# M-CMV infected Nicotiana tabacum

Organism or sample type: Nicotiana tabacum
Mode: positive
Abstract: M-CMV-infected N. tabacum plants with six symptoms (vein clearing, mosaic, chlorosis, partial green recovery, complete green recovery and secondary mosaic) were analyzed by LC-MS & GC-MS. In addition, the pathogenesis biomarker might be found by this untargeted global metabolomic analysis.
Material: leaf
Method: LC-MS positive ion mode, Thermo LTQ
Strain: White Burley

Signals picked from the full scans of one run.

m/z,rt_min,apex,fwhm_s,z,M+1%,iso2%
576.7,5.43,2.2e4,3,-,-,-
737.8,5.43,1.9e4,2,1,65,-
675.6,5.43,1.8e4,3,-,-,-
664.7,5.43,1.8e4,4,-,-,-
752.6,5.43,1.8e4,2,-,-,-
932.4,5.43,1.6e4,2,-,-,-
648.5,5.44,6.0e4,11,-,-,-
345.5,5.44,3.5e4,2,-,-,-
945.9,5.44,2.4e4,3,1,56,-
619.5,5.44,2.2e4,5,-,-,-
685.8,5.44,2.2e4,2,-,-,-
620.6,5.44,2.0e4,2,-,-,-
891.3,5.44,1.5e4,3,-,-,-
968.7,5.44,1.4e4,5,-,-,-
239.3,5.44,1.3e4,5,-,-,-
605.3,5.45,4.3e4,3,-,-,-
907.9,5.45,3.4e4,8,1,87,-
854.9,5.45,3.0e4,6,-,-,-
939.8,5.45,2.8e4,3,1,73,-
941.9,5.45,2.5e4,3,1,58,-
860.4,5.45,2.2e4,6,-,-,-
959.9,5.45,1.9e4,4,-,-,-
705.8,5.45,1.8e4,3,-,-,-
987.8,5.45,1.6e4,3,-,-,-
992.5,5.45,1.6e4,2,-,-,-
673.0,5.45,1.5e4,3,-,-,-
663.7,5.45,1.3e4,7,-,-,-
833.9,5.45,1.2e4,11,-,-,-
683.3,5.45,1.2e4,3,-,-,-
558.4,5.45,1.2e4,4,-,-,-
319.3,5.45,5.2e4,3,1,34,-
721.8,5.45,3.1e4,4,-,-,-
214.3,5.45,3.1e4,2,-,-,-
881.4,5.45,2.8e4,3,-,-,-
670.9,5.45,2.6e4,10,-,-,-
671.9,5.45,2.0e4,9,-,-,-
313.4,5.45,1.8e4,5,-,-,-
797.8,5.45,1.8e4,3,1,61,-
848.7,5.45,1.6e4,3,-,-,-
535.6,5.45,1.2e4,3,-,-,-
719.8,5.46,4.4e4,2,1,55,-
314.1,5.46,4.2e4,2,-,-,-
877.0,5.46,3.0e4,4,-,-,-
936.0,5.46,2.7e4,5,1,65,-
957.8,5.46,2.7e4,8,-,-,-
722.8,5.46,2.4e4,14,-,-,-
891.8,5.46,2.2e4,3,-,-,-
863.9,5.46,2.1e4,8,-,-,-
647.8,5.46,2.0e4,4,-,-,-
769.4,5.46,1.9e4,5,-,-,-
963.6,5.46,1.9e4,6,-,-,-
645.6,5.46,1.9e4,8,-,-,-
980.6,5.46,1.9e4,3,1,81,-
901.9,5.46,1.8e4,8,-,-,-
824.8,5.46,1.7e4,2,1,57,-
760.4,5.46,1.7e4,3,-,-,-
563.6,5.46,1.7e4,3,-,-,-
979.7,5.46,1.6e4,16,-,-,-
761.6,5.46,1.5e4,9,-,-,-
914.9,5.46,1.5e4,2,-,-,-
105.0,5.46,1.4e4,5,-,-,-
939.1,5.46,1.3e4,12,-,-,-
644.7,5.46,1.3e4,3,-,-,-
518.6,5.46,1.3e4,2,-,-,-
822.7,5.46,1.2e4,3,-,-,-
605.6,5.46,1.2e4,4,-,-,-
895.8,5.46,1.2e4,9,-,-,-
853.9,5.47,3.0e4,16,-,-,-
795.8,5.47,2.5e4,3,1,44,-
865.5,5.47,2.0e4,3,-,-,-
716.5,5.47,1.2e4,12,-,-,-
321.4,5.48,5.3e4,3,-,-,-
955.5,5.48,2.2e4,4,-,-,-
684.5,5.48,1.8e4,5,-,-,-
367.6,5.48,1.8e4,5,-,-,-
823.5,5.48,1.5e4,5,-,-,-
299.3,5.48,5.3e4,2,-,-,-
338.3,5.48,2.2e4,4,-,-,-
950.8,5.48,1.3e4,7,-,-,-
577.4,5.49,6.6e4,2,-,-,-
397.2,5.49,3.7e4,1,-,-,-
233.2,5.49,3.5e4,2,-,-,-
231.4,5.49,2.2e4,2,-,-,-
633.7,5.49,1.7e4,3,-,-,-
367.1,5.49,1.6e4,3,-,-,-
179.3,5.49,1.3e4,5,-,-,-
627.5,5.49,1.2e4,2,-,-,-
742.4,5.49,6.0e4,2,1,39,26
953.9,5.49,2.3e4,8,-,-,-
867.7,5.49,2.2e4,4,-,-,-
976.1,5.49,2.0e4,4,-,-,-
938.8,5.49,1.7e4,5,-,-,-
607.1,5.49,1.6e4,2,-,-,-
862.0,5.49,1.5e4,3,-,-,-
893.1,5.49,1.3e4,6,-,-,-
690.7,5.49,1.3e4,4,-,-,-
986.6,5.49,1.2e4,7,-,-,-
891.2,5.49,1.2e4,4,-,-,-
912.6,5.50,4.2e4,11,-,-,-
777.7,5.50,3.5e4,2,1,43,-
980.0,5.50,2.2e4,4,-,-,-
911.5,5.50,2.2e4,3,-,-,-
640.5,5.50,2.0e4,6,-,-,-
849.0,5.50,1.3e4,7,-,-,-
948.4,5.50,1.3e4,6,-,-,-
618.6,5.50,1.3e4,3,-,-,-
779.8,5.51,3.9e4,2,1,56,22
520.6,5.51,2.9e4,4,-,-,-
881.7,5.51,2.9e4,8,-,-,-
542.6,5.51,2.2e4,3,-,-,-
393.4,5.51,2.1e4,2,-,-,-
377.3,5.51,1.4e4,3,-,-,-
294.4,5.51,1.4e4,3,-,-,-
101.1,5.51,1.2e4,6,-,-,-
858.7,5.51,1.2e4,9,-,-,-
877.7,5.52,5.5e4,7,-,-,-
745.7,5.52,4.5e4,3,1,43,-
384.4,5.52,3.2e4,2,-,-,-
801.8,5.52,2.9e4,7,-,-,-
999.7,5.52,1.7e4,3,-,-,-
740.5,5.52,1.6e4,3,1,69,-
918.8,5.52,1.2e4,4,-,-,-
601.5,5.52,4.1e4,2,1,53,-
318.3,5.52,3.6e4,5,-,-,-
600.6,5.52,3.4e4,3,-,-,-
583.6,5.52,2.9e4,1,1,38,-
859.8,5.52,2.4e4,4,-,-,-
539.6,5.52,2.1e4,2,-,-,-
634.6,5.52,2.0e4,3,-,-,-
945.4,5.52,2.0e4,5,1,82,-
590.6,5.52,1.9e4,1,1,34,-
534.4,5.52,1.8e4,3,-,-,-
599.6,5.52,1.7e4,6,-,-,-
994.0,5.52,1.7e4,11,-,-,-
305.3,5.52,1.6e4,7,-,-,-
686.7,5.52,1.3e4,6,1,53,-
662.8,5.52,1.2e4,3,-,-,-
846.8,5.52,1.2e4,5,-,-,-
970.8,5.52,1.2e4,12,-,-,-
672.2,5.53,6.2e4,1,-,-,-
324.3,5.53,5.0e4,2,-,-,-
933.8,5.53,5.0e4,3,1,60,-
723.8,5.53,3.6e4,3,1,38,27
323.4,5.53,3.0e4,5,-,-,-
423.4,5.53,2.3e4,3,-,-,-
445.6,5.53,1.8e4,3,1,47,-
546.4,5.53,1.6e4,3,1,51,-
981.0,5.53,1.5e4,6,-,-,-
328.3,5.53,1.5e4,4,-,-,-
283.4,5.53,1.3e4,9,-,-,-
691.6,5.53,1.2e4,2,-,-,-
370.3,5.54,5.3e4,2,1,21,-
852.8,5.54,4.9e4,10,-,-,-
375.4,5.54,2.5e4,2,-,-,-
956.6,5.54,2.0e4,2,-,-,-
847.8,5.54,1.9e4,4,-,-,-
718.4,5.54,1.9e4,3,1,45,-
105.3,5.54,1.8e4,3,-,-,-
228.4,5.54,1.7e4,3,-,-,-
685.4,5.54,1.5e4,3,-,-,-
715.8,5.54,1.5e4,4,-,-,-
376.4,5.54,1.5e4,3,-,-,-
326.3,5.54,1.4e4,6,-,-,-
900.3,5.54,1.4e4,8,-,-,-
502.6,5.54,1.3e4,2,-,-,-
458.5,5.54,1.2e4,2,1,48,-
463.4,5.54,1.2e4,3,-,-,-
930.6,5.54,3.1e4,11,1,72,-
954.5,5.54,3.0e4,5,1,64,-
728.7,5.54,1.9e4,3,1,43,-
414.4,5.54,1.3e4,4,-,-,-
585.7,5.55,4.6e4,3,1,53,-
172.2,5.55,1.3e4,3,-,-,-
925.1,5.55,1.2e4,5,-,-,-
929.6,5.56,2.4e4,10,-,-,-
352.5,5.56,2.2e4,2,-,-,-
838.5,5.56,2.1e4,3,-,-,-
385.5,5.57,1.8e4,3,-,-,-
826.9,5.57,1.6e4,9,-,-,-
723.1,5.57,1.4e4,3,-,-,-
799.8,5.57,1.3e4,12,-,-,-
388.5,5.57,1.3e4,5,-,-,-
887.7,5.57,4.5e4,6,1,49,-
882.4,5.57,2.2e4,6,-,-,-
673.2,5.57,1.7e4,4,1,55,-
920.9,5.57,1.4e4,6,-,-,-
787.2,5.58,5.9e4,3,-,-,-
917.9,5.58,2.3e4,12,-,-,-
325.4,5.58,1.5e4,2,-,-,-
919.9,5.58,1.2e4,9,-,-,-
159.0,5.59,3.8e4,27,-,-,-
295.1,5.59,2.0e4,4,-,-,-
800.8,5.59,1.8e4,10,-,-,-
945.5,5.59,1.6e4,4,1,87,-
419.6,5.59,1.4e4,1,-,-,-
833.7,5.59,1.4e4,3,-,-,-
438.5,5.59,1.4e4,2,-,-,-
758.3,5.59,4.1e4,6,-,-,-
759.3,5.59,3.3e4,5,-,-,-
760.3,5.59,2.8e4,4,1,69,-
